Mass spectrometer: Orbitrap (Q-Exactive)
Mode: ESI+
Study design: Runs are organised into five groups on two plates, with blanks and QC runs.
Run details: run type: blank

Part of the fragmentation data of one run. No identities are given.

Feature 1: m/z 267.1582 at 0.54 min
[267.160,232];[249.151,132];[245.889,67];[244.885,999];[243.893,63];[234.901,305];[216.894,470];[209.119,118];[198.020,67];[99.045,114]

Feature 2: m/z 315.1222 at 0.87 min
[150.063,113];[149.060,999];[105.035,206]

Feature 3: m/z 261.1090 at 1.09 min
[261.111,999];[237.912,594];[149.025,457];[116.054,145]

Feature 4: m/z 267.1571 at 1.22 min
[267.161,999];[249.151,67];[244.890,234];[234.903,75];[216.894,168];[209.120,140];[109.066,76];[107.086,70];[99.045,68];[95.087,67]

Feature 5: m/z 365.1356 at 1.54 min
[224.940,237];[197.113,230];[90.978,999];[82.968,222]

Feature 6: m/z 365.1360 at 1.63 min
[325.870,238];[218.917,255];[127.069,250];[123.983,255];[99.854,205];[90.978,999];[85.110,222]

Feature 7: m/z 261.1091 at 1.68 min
[261.111,999];[237.911,447];[214.097,116];[182.149,98];[149.025,561];[90.978,207]

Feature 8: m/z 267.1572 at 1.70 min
[267.161,999];[249.151,105];[244.889,254];[216.893,90];[209.119,186];[191.108,62];[125.061,61];[111.081,58];[99.045,146];[93.071,58]

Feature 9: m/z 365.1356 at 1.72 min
[171.012,479];[108.076,472];[90.978,999];[89.060,505]

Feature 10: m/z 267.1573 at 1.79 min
[267.161,999];[249.150,168];[244.889,270];[221.155,58];[216.894,165];[209.119,156];[191.108,57];[178.821,57];[99.045,85];[95.086,131]

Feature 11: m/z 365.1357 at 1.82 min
[323.241,190];[149.870,200];[149.838,185];[90.978,999];[86.090,192]

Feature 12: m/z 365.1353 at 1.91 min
[365.135,999];[204.623,52];[122.643,51];[90.978,211]

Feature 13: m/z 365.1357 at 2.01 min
[273.957,457];[248.997,457];[175.970,587];[147.055,399];[90.978,999]

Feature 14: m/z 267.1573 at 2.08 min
[267.161,999];[249.150,171];[244.889,153];[231.141,68];[216.893,84];[209.120,234];[123.081,108];[99.045,79];[95.086,84];[89.061,53]

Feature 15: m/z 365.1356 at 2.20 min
[266.788,200];[137.886,211];[114.903,198];[110.922,214];[90.978,999]

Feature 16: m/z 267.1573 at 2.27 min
[267.161,999];[249.153,55];[244.888,65];[234.904,49];[231.140,49];[209.120,186];[191.110,45];[125.060,50];[99.045,150];[81.071,74]

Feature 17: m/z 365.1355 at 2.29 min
[362.836,296];[359.128,261];[302.224,274];[244.186,235];[90.978,999]

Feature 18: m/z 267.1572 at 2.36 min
[267.161,999];[249.152,178];[245.072,80];[209.119,140];[189.129,49];[127.076,54];[123.118,45];[123.082,57];[107.087,52];[99.045,158]

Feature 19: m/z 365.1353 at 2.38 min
[333.328,515];[220.936,639];[206.932,643];[200.070,547];[133.100,553];[128.834,564];[90.978,999]

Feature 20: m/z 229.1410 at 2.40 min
[229.141,999];[200.920,47];[192.912,33];[164.985,54];[148.088,35];[109.102,35];[99.082,29];[95.087,35];[84.961,50];[81.071,39]

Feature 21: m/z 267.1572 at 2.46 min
[267.161,999];[263.082,46];[249.152,76];[245.073,191];[244.889,50];[227.061,52];[209.120,149];[163.113,49];[99.045,78];[95.086,106]

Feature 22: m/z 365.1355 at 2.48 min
[270.958,480];[187.887,475];[90.978,999]

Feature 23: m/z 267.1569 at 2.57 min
[263.084,747];[249.152,620];[245.073,999];[231.140,216];[227.063,589];[209.118,364];[191.109,210];[123.082,271];[99.045,499];[81.071,209]

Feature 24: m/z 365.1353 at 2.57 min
[365.135,999];[224.941,68];[192.881,62];[181.208,63];[154.876,58];[115.055,64];[90.978,265];[83.049,70]

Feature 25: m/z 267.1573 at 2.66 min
[267.161,999];[263.080,387];[249.152,205];[245.070,712];[244.887,84];[231.142,75];[227.063,172];[209.120,175];[149.097,92];[99.045,221]

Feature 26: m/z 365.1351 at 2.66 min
[167.807,244];[90.978,999]

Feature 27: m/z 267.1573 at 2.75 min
[267.161,999];[263.083,64];[249.151,154];[245.072,165];[245.050,67];[227.063,62];[209.119,170];[145.102,68];[109.102,106];[99.045,133]

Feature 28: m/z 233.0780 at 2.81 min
[233.077,999];[229.998,22];[227.225,23];[206.981,83];[188.970,43];[117.999,123];[113.097,24];[99.988,154];[88.023,112];[85.066,21]

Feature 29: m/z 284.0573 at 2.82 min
[262.049,188];[261.042,999];[253.090,107];[243.033,48];[239.152,126];[187.007,66];[133.087,118];[89.061,137]

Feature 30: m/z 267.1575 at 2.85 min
[267.161,706];[263.081,582];[249.151,80];[245.069,999];[245.048,106];[227.059,318];[209.119,141];[167.108,83];[125.061,74];[89.061,67]

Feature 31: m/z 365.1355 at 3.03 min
[194.118,999];[90.978,199];[88.026,100]

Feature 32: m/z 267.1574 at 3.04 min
[267.160,999];[263.083,82];[249.152,192];[245.072,247];[245.050,90];[209.119,189];[125.061,73];[109.066,83];[99.045,221];[95.087,66]

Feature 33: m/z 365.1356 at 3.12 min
[229.816,116];[220.935,122];[194.115,999];[90.978,669]

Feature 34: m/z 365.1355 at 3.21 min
[220.934,486];[170.794,455];[167.804,444];[164.896,416];[114.870,523];[90.978,999]

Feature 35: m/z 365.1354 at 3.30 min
[332.292,467];[206.930,761];[196.845,491];[90.978,999];[87.076,455]

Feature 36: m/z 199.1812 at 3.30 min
[199.180,392];[158.963,460];[153.958,250];[146.961,715];[140.046,237];[135.945,394];[128.951,999];[125.003,275];[114.973,436];[100.076,285]

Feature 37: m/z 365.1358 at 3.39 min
[247.802,220];[192.127,267];[90.978,999]

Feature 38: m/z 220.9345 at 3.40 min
[178.122,336];[174.986,45];[163.077,133];[163.041,137];[135.046,119];[119.087,54];[119.049,260];[90.977,999]

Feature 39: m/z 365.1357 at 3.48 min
[224.942,745];[206.932,864];[194.988,623];[90.978,999]

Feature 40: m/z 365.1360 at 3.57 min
[288.838,476];[216.021,572];[205.836,546];[90.978,999]

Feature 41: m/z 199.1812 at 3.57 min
[199.181,449];[176.974,181];[158.961,470];[153.956,282];[146.961,695];[135.947,433];[128.951,999];[125.003,269];[114.973,436];[100.076,317]

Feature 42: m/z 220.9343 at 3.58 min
[178.123,397];[175.029,49];[174.987,49];[163.077,64];[163.041,204];[161.098,121];[135.045,59];[119.049,314];[91.055,92];[90.977,999]

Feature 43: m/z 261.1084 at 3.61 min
[261.112,999];[237.910,92];[223.786,59];[221.165,68];[215.147,64];[149.025,354];[116.054,87];[107.086,66];[90.978,599];[82.969,59]

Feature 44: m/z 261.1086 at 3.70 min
[261.113,999];[237.911,139];[175.030,37];[152.872,29];[149.025,141];[118.087,32];[100.956,28];[90.978,327];[84.961,30];[81.071,29]

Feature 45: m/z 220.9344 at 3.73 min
[178.123,443];[174.986,58];[163.077,64];[163.041,135];[161.097,40];[135.045,66];[119.049,369];[91.055,124];[90.977,999]

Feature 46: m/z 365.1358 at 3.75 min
[353.180,626];[280.229,551];[220.936,726];[139.856,547];[134.048,535];[115.105,501];[90.978,999];[76.048,451]

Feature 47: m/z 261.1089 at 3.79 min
[261.113,999];[237.911,37];[149.025,112];[121.933,26];[116.054,34];[90.977,332]

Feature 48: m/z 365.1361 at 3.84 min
[365.135,999];[336.324,59];[300.241,55];[206.932,55];[90.978,205]

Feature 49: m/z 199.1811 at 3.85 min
[199.180,508];[176.974,203];[158.961,435];[153.956,286];[146.961,673];[140.047,295];[135.945,343];[128.951,999];[114.972,507];[100.076,325]

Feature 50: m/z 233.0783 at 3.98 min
[233.078,999];[206.981,93];[193.931,46];[188.970,96];[136.009,51];[119.986,42];[118.087,58];[117.998,333];[99.987,346];[88.022,138]

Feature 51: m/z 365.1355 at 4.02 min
[321.382,157];[296.696,158];[259.879,131];[258.964,133];[206.930,162];[140.070,999];[123.155,123];[113.911,131];[90.978,263]

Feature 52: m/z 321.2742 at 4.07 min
[318.683,48];[291.135,49];[243.219,242];[242.211,999];[210.188,85];[149.822,40];[145.102,49];[81.071,49]

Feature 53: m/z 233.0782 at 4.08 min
[233.082,999];[206.980,71];[193.134,79];[174.130,53];[136.009,60];[117.999,197];[99.987,356];[99.982,68];[88.023,170];[84.960,48]

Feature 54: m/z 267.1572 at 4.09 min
[267.161,999];[250.179,135];[249.151,199];[231.140,104];[209.119,214];[195.125,103];[191.109,130];[99.045,151];[95.087,92];[89.061,94]

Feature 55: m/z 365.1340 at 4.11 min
[365.134,999];[284.915,45];[234.767,42];[224.941,44];[140.068,362];[91.925,43];[90.977,132]

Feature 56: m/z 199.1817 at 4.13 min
[199.181,533];[176.974,212];[158.964,375];[153.956,297];[146.961,716];[140.046,277];[135.945,361];[128.952,999];[114.972,475];[100.076,348]

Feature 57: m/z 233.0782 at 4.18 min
[233.078,999];[228.803,48];[206.982,187];[188.971,60];[136.009,85];[117.999,280];[99.988,342];[88.023,199];[85.010,51];[76.972,60]

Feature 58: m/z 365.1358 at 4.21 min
[365.135,999];[140.070,194];[90.978,66]

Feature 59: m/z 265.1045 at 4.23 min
[220.907,510];[207.104,508];[179.108,360];[149.098,423];[137.061,433];[128.955,359];[109.102,397];[99.045,999];[95.087,362];[93.070,382]

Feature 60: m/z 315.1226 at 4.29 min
[150.065,120];[149.060,999];[105.035,189]

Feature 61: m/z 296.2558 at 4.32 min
[296.256,999];[279.235,19];[250.942,128];[232.928,160];[204.936,21];[133.066,26];[109.102,25];[107.050,64];[95.087,30];[87.045,31]

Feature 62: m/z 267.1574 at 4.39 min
[267.161,999];[249.150,105];[209.118,161];[127.077,85];[125.061,86];[107.087,91];[99.045,133];[95.086,170];[90.977,86];[81.071,118]

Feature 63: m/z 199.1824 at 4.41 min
[199.181,532];[176.974,176];[158.963,400];[153.958,230];[146.961,614];[140.047,293];[135.945,324];[128.952,999];[114.972,367];[100.077,400]

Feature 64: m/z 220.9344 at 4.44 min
[178.122,540];[175.029,66];[163.077,88];[163.041,223];[163.029,56];[149.023,283];[135.046,86];[119.051,526];[91.056,169];[90.977,999]

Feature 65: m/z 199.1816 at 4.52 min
[199.181,531];[158.963,363];[153.958,285];[146.961,614];[140.047,303];[135.945,353];[128.951,999];[114.972,482];[100.076,478];[95.051,165]

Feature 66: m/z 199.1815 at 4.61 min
[199.180,659];[158.961,433];[153.956,309];[146.961,690];[140.046,327];[135.945,358];[128.951,999];[114.973,453];[100.076,464];[88.970,184]

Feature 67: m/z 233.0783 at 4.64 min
[233.078,999];[229.997,66];[211.985,71];[206.981,75];[193.931,62];[188.970,92];[118.087,65];[117.999,298];[99.987,390];[88.023,219]

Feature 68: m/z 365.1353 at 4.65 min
[342.945,852];[160.866,786];[90.978,999];[81.071,686]

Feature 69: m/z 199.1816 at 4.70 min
[199.180,839];[176.974,172];[158.961,510];[153.956,349];[146.961,726];[140.049,327];[135.945,457];[128.951,999];[114.973,550];[100.076,561]

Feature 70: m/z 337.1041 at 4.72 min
[337.103,999];[335.182,8];[296.154,29];[149.073,28]

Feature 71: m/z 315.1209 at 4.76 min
[286.107,54];[268.096,114];[150.063,136];[149.060,999];[105.034,197]

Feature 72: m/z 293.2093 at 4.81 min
[293.213,667];[272.098,174];[249.081,66];[239.129,56];[221.117,310];[193.124,52];[158.964,337];[95.086,74];[90.977,999];[85.030,168]

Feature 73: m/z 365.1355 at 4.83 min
[292.997,999];[90.978,915]

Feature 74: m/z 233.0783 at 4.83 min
[233.078,999];[206.980,132];[193.134,87];[174.132,64];[171.205,65];[133.102,71];[117.999,254];[99.988,338];[99.982,70];[88.022,124]

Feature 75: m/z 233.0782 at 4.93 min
[233.078,999];[181.160,69];[135.118,64];[124.088,70];[118.088,72];[117.999,114];[107.087,72];[99.988,80];[88.023,286];[83.087,94]

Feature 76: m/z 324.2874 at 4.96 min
[324.287,999];[283.808,27];[239.267,24];[237.065,23];[184.789,20];[152.147,22];[123.082,30];[111.082,33];[109.103,24];[95.087,49]

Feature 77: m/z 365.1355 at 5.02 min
[303.234,973];[109.102,999]

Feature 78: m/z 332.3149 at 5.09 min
[287.200,95];[150.063,99];[149.060,999];[122.081,307];[105.034,102];[91.056,69]

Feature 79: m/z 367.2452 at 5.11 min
[367.244,999];[327.192,220];[322.247,108];[321.239,573];[305.215,32];[148.830,24];[147.118,27];[105.033,23];[95.087,29]

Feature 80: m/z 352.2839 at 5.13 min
[311.200,94];[290.225,260];[289.215,872];[230.140,999];[148.088,240];[127.077,207];[124.088,86];[109.103,130];[95.087,92];[80.949,213]

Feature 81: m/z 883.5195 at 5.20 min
[623.497,285];[605.490,306];[468.385,267];[467.372,999];[313.274,426];[293.215,404];[109.101,603];[95.087,300];[85.102,211];[81.071,247]

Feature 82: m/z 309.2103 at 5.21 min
[291.195,443];[194.126,260];[193.122,999];[171.104,142];[165.091,369];[109.103,174];[98.984,378];[97.102,138];[95.087,132];[81.071,167]

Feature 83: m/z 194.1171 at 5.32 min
[194.121,999];[177.167,105];[146.098,70];[135.119,52];[135.046,456];[121.103,61];[113.965,95];[107.087,58];[95.087,74];[89.061,91]

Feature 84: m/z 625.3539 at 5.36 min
[625.352,929];[505.321,387];[421.218,473];[405.233,390];[393.232,394];[377.230,778];[293.136,461];[265.141,833];[195.102,663];[181.047,999]

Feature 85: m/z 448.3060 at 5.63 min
[376.219,176];[375.216,639];[320.157,138];[319.154,643];[301.143,235];[273.148,208];[257.190,144];[202.130,176];[201.127,999];[145.065,320]

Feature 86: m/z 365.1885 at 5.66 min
[321.158,175];[320.160,196];[319.156,999];[303.237,110];[303.146,128];[302.154,212];[301.145,955];[299.129,225];[281.120,262];[279.104,164]

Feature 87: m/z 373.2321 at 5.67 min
[373.233,231];[329.245,43];[328.230,232];[327.227,999];[90.977,616]

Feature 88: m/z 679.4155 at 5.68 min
[679.417,999];[351.256,36];[219.177,12];[184.073,101];[133.087,12];[117.092,46];[95.087,19];[89.061,45];[87.045,11];[86.098,12]

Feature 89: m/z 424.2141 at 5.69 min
[378.215,53];[356.196,297];[355.192,999];[353.183,66];[338.185,259];[337.182,994];[336.177,79];[335.166,353];[333.151,97];[89.061,66]

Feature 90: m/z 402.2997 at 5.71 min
[330.214,154];[329.211,531];[274.151,220];[273.148,999];[245.190,81];[189.127,275];[171.138,239];[141.091,224];[133.065,612];[129.018,88]

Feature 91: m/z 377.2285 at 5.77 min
[157.142,113];[156.138,999];[100.076,121]

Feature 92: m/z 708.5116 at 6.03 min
[664.455,299];[663.452,466];[608.393,285];[607.391,623];[552.330,254];[551.327,511];[496.268,392];[495.265,999];[439.202,526];[383.140,287]

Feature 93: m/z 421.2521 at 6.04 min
[377.221,89];[376.221,155];[375.218,433];[359.210,150];[358.211,278];[357.208,999];[355.192,224];[339.197,126];[337.182,211];[335.166,152]

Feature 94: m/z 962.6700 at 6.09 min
[962.669,934];[731.431,261];[637.314,328];[581.238,377];[528.304,333];[527.301,939];[471.236,757];[415.174,999];[219.178,442];[163.114,441]

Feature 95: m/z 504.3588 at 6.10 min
[459.311,213];[404.244,126];[403.240,459];[348.181,285];[347.177,999];[292.119,52];[291.114,503];[235.055,210];[112.088,48];[110.073,46]

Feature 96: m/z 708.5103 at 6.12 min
[664.456,283];[663.453,443];[608.394,303];[607.390,541];[552.331,278];[551.328,524];[496.268,435];[495.265,999];[439.203,556];[383.140,264]

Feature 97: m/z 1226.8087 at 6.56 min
[260.172,126];[259.169,999];[219.174,87];[203.106,136]

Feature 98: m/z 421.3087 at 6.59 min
[421.309,999];[366.250,61];[365.247,167];[310.194,12];[309.184,46]

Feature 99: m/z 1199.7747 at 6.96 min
[1199.772,393];[566.245,80];[565.243,64];[564.238,61];[221.183,49];[220.178,234];[219.174,999];[203.146,59]

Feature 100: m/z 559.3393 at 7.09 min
[335.089,150];[280.030,145];[279.027,999];[223.967,70];[222.964,782];[204.954,85];[183.084,55];[128.923,62];[127.021,73];[95.050,53]
